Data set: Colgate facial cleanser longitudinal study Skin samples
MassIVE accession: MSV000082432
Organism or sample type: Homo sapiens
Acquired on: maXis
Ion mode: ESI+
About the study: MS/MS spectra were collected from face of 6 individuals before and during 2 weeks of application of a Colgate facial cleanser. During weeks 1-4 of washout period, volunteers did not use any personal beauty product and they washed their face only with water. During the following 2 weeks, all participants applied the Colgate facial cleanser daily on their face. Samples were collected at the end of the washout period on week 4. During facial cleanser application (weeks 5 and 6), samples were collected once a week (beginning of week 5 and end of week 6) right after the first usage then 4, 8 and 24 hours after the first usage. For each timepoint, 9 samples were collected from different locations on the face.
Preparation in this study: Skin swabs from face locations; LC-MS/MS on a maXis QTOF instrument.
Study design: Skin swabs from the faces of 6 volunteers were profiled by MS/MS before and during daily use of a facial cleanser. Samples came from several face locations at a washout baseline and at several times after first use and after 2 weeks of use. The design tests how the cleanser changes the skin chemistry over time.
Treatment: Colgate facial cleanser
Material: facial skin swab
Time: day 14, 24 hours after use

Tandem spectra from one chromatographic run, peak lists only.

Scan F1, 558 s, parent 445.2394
167.0414/39
215.1341/52
299.1475/48
307.1545/61
327.1392/60
341.0187/30
342.9952/47
353.2140/53
359.0253/49
443.1472/41
443.2175/50
443.3010/35
443.3412/100

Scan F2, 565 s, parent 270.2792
109.0978/10
270.2780/100

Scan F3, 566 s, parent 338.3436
152.1517/30
181.0819/23
183.1346/23
193.1586/30
211.0528/22
242.0918/26
251.2437/32
263.2345/36
293.9121/24
306.9489/27
309.2266/17
338.3467/100

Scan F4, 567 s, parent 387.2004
97.0680/46
98.9829/60
179.0709/53
211.0974/43
223.0626/36
230.1786/45
291.1901/36
309.2738/39
327.2191/30
331.3172/47
339.3351/44
385.2579/64
385.2871/62
385.3485/100

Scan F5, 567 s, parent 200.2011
140.0857/22
175.9920/33
182.1229/16
200.1975/100

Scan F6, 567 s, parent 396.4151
115.0743/65
119.0864/71
149.0581/52
161.1437/77
193.0793/39
229.2400/69
249.1083/100
271.0186/53
323.2477/63
349.3477/35
392.4505/13

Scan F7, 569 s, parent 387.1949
95.0608/42
97.0650/54
123.0493/49
170.1255/27
174.9941/100
225.1074/47
329.1487/34
339.3507/51
385.2479/51

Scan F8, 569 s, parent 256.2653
133.1070/57
136.1212/16
149.0907/72
175.1409/100
179.1050/94
239.1177/52

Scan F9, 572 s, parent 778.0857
101.0959/19
233.1784/19
241.9422/25
281.2523/26
321.2544/18
409.9505/18
429.9520/29
439.9803/18
544.9462/19
561.9816/36
693.9945/100
694.9993/33
736.0436/79
778.0810/67

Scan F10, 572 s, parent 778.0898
215.9694/13
216.1472/10
234.1782/16
429.9532/15
449.9453/13
449.9865/10
541.9568/13
561.9689/14
693.8273/9
693.9987/100
694.9867/35
736.0361/52
737.0219/10
778.0811/83

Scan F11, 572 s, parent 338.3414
98.1044/19
123.0790/16
124.1208/14
197.1306/24
232.1469/14
235.1750/12
277.1360/14
296.3022/13
321.2085/17
321.2493/10
321.3189/10
338.3458/100

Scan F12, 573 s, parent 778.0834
205.1453/15
281.2455/14
283.2462/14
297.9337/24
349.2681/14
364.2643/19
429.9530/28
480.0169/14
541.9465/29
561.9517/27
693.9966/100
694.9878/55
736.0319/34
778.0793/71

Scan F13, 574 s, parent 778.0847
102.0807/10
117.0913/10
254.9756/10
283.2608/12
291.2184/10
312.2956/9
317.9434/14
478.9487/10
507.3634/9
693.9904/100
695.0034/21
736.0429/27
737.0404/12
778.0934/57

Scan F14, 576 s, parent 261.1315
116.9704/79
206.0808/79
243.1410/100
244.1194/51

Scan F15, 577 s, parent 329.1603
98.9816/18
181.0860/12
193.1157/18
217.0100/16
222.8763/8
264.8870/16
269.1402/12
270.2815/19
282.2789/17
282.9105/12
291.2656/13
293.2072/14
293.2974/8
329.1613/100

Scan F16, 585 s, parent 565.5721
123.0751/6
156.1084/6
261.1683/7
278.2902/10
281.2906/12
282.2789/80
283.2805/17
299.3112/7
309.3271/23
310.3152/78
311.3083/12
327.3383/17
545.5288/8
565.5670/100

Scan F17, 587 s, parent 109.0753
108.0592/21
109.0736/100
109.3947/12

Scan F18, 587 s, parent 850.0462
173.1527/4
212.9164/3
248.9139/6
320.9198/4
431.9494/4
543.9662/6
563.9587/7
655.9714/3
675.9788/7
695.9818/7
807.9951/100
808.9986/22
809.9972/4
850.0433/46

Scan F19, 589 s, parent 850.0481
221.9474/3
227.9288/3
236.9568/3
299.9209/3
319.9315/4
328.9643/2
441.9787/3
563.9521/3
655.9757/3
675.9865/10
807.9986/100
808.9951/17
810.0046/3
850.0420/41

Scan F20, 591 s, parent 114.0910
97.0621/11
114.0905/100

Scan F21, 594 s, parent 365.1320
237.1123/11
237.1554/14
314.9284/14
363.1127/8
363.1333/10
363.2354/13
365.1308/100

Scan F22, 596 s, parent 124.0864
105.9536/1
124.0868/100

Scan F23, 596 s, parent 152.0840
151.1100/35
151.1264/100
152.0813/88

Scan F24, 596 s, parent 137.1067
96.0851/24
137.1073/100

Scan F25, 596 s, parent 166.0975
108.0505/11
121.9662/7
123.0880/3
124.0842/24
124.1045/3
125.0816/23
138.9589/10
148.0837/14
166.0952/100

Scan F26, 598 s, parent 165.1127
91.9574/8
107.0580/7
119.9745/12
124.0841/26
137.9600/8
165.1108/100

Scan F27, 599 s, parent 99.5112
88.0036/17
96.6409/12
99.5125/100

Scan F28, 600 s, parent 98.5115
87.0040/63
88.9517/42
90.9458/100

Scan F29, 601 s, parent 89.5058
77.9952/9
81.9341/2
87.0026/100
88.0042/4
